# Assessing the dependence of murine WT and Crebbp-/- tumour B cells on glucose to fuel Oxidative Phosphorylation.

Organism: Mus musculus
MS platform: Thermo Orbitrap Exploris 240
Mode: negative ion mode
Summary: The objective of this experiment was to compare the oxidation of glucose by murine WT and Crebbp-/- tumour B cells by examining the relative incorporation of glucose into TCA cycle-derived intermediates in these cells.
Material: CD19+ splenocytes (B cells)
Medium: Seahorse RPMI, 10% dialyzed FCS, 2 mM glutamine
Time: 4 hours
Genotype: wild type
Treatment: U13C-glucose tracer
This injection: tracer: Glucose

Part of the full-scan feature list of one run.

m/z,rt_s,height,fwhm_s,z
681.770,565,6.4e4,20,-
723.910,565,5.8e4,27,-
752.741,565,5.0e4,30,-
530.815,565,4.8e4,15,-
729.776,565,4.5e4,20,-
816.763,565,3.8e4,16,-
135.093,566,4.8e5,6,-
504.011,566,4.3e5,44,-
74.025,566,1.7e5,15,-
728.796,566,9.9e4,24,-
96.977,566,5.4e4,18,-
102.020,566,4.7e4,76,-
633.764,566,4.3e4,20,-
307.007,566,4.1e4,46,-
776.739,566,3.3e4,10,-
628.792,567,7.7e4,14,-
819.925,567,6.5e4,28,-
598.786,567,5.8e4,16,-
526.833,567,4.1e4,20,-
737.760,567,4.0e4,16,-
627.810,567,4.0e4,17,-
578.821,567,3.6e4,18,-
602.991,567,3.4e4,23,-
207.015,568,5.8e5,12,1
632.782,568,2.8e5,26,-
630.818,568,1.8e5,29,-
572.790,568,1.2e5,29,-
316.910,568,3.7e4,38,-
556.830,568,3.4e4,13,-
741.750,568,3.3e4,11,-
432.856,569,2.8e5,38,-
96.972,569,1.3e5,4,-
304.992,569,1.2e5,9,-
842.737,569,6.1e4,21,-
296.895,569,5.7e4,55,-
426.914,569,4.4e4,16,-
590.794,569,4.2e4,16,-
135.030,570,6.9e5,13,1
135.093,570,5.2e5,207,-
601.988,570,3.4e5,37,-
